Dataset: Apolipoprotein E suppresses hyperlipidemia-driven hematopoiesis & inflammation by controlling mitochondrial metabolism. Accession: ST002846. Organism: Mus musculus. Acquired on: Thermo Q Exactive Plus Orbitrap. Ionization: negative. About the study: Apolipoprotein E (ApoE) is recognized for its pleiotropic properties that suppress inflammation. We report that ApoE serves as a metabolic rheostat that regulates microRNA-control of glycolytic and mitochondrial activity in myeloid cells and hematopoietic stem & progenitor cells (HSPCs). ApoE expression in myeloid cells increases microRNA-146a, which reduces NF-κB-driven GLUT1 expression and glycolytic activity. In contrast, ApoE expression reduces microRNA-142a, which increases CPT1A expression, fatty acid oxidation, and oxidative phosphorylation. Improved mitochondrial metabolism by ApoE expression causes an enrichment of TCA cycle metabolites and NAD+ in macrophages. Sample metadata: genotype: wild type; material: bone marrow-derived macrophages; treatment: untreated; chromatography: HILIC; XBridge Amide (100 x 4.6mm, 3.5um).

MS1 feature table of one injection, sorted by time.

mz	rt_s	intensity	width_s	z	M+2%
588.077	791	1.6e5	10	-	-
187.025	791	1.0e5	10	-	-
362.051	791	9.5e4	12	-	-
135.030	791	7.6e4	55	-	-
385.017	791	6.8e4	15	-	-
139.967	791	6.8e4	19	-	-
395.089	791	5.7e4	9	-	-
259.971	791	5.5e4	17	-	-
218.989	791	4.6e4	9	-	-
236.000	791	4.4e4	10	-	-
133.009	791	4.3e4	21	-	-
158.912	793	1.1e5	19	-	-
318.987	793	6.9e4	15	-	-
247.046	793	5.9e4	15	-	-
278.047	793	4.3e4	12	-	-
146.046	795	2.8e5	14	-	-
190.036	795	2.2e5	9	-	-
140.843	795	2.2e5	10	-	-
249.062	795	1.3e5	14	-	-
166.975	795	5.5e4	9	-	-
213.945	795	4.2e4	24	-	-
132.955	796	2.3e5	33	-	-
259.023	796	9.4e4	32	-	-
161.046	798	1.0e6	12	1	-
143.035	798	2.6e5	19	-	-
103.004	798	2.0e5	38	-	-
184.986	798	7.7e4	33	-	-
99.045	798	7.6e4	12	-	-
261.038	798	4.5e4	27	-	-
140.240	798	4.2e4	15	-	-
94.925	800	1.3e5	63	-	-
140.973	800	1.0e5	27	-	-
89.022	800	6.9e4	36	-	-
275.088	800	6.2e4	10	-	-
225.999	800	4.4e4	9	-	-
141.062	805	1.2e5	24	-	-
125.900	805	1.1e5	34	-	-
196.013	807	7.0e4	10	-	-
154.602	807	6.8e4	33	-	-
88.851	807	5.0e4	22	-	-
278.001	807	4.8e4	91	-	-
140.671	808	2.4e5	17	-	-
338.067	808	1.1e5	9	-	-
158.994	808	7.3e4	15	-	-
141.077	808	7.0e4	15	-	-
118.766	808	6.6e4	33	-	-
76.970	808	5.2e4	48	-	-
141.012	810	3.7e5	45	-	-
141.064	810	7.6e4	12	-	-
140.669	812	2.7e5	33	-	-
261.073	812	2.6e5	12	-	-
210.992	812	1.3e5	9	-	-
235.046	812	1.1e5	14	-	-
122.025	812	7.2e4	38	-	-
173.009	812	6.8e4	12	-	-
319.044	812	4.6e4	15	-	-
273.010	812	4.4e4	16	-	-
302.065	813	4.3e5	16	-	-
111.009	813	2.2e5	22	-	-
213.002	813	1.2e5	16	-	-
119.040	813	8.6e4	161	-	-
273.023	813	7.6e4	16	-	-
306.961	813	7.3e4	21	-	-
314.929	813	4.4e4	67	-	-
295.005	815	5.2e4	22	-	-
140.987	815	4.4e4	53	-	-
119.305	817	7.3e4	38	-	-
155.403	817	7.2e4	48	-	-
274.141	819	5.5e5	16	1	-
247.057	819	4.2e5	10	-	-
141.076	819	8.2e4	72	-	-
296.123	819	7.7e4	12	-	-
303.068	819	6.9e4	33	-	-
184.002	819	6.7e4	15	-	-
269.039	819	6.1e4	10	-	-
229.047	819	5.2e4	10	-	-
402.996	822	2.2e5	15	-	-
92.928	822	1.9e5	62	-	-
154.996	822	9.9e4	34	-	-
154.800	822	5.2e4	31	-	-
141.028	822	4.5e4	55	-	-
202.026	822	4.4e4	29	-	-
530.173	824	4.3e4	12	-	-
60.020	825	6.2e4	53	-	-
135.020	827	6.1e4	26	-	-
259.023	829	1.2e5	15	-	-
118.999	829	4.4e4	38	-	-
140.671	831	2.1e5	10	-	-
141.037	831	6.8e4	53	-	-
61.020	831	5.7e4	27	-	-
122.985	831	5.2e4	17	-	-
218.036	832	1.6e5	14	-	-
324.084	832	1.3e5	17	-	-
304.553	832	1.2e5	10	-	-
323.079	832	6.3e4	14	-	-
220.033	832	5.5e4	20	-	-
340.057	832	4.3e4	17	-	-
176.844	832	4.3e4	93	-	-
196.976	834	5.5e5	9	-	-
154.996	834	9.6e4	38	-	-
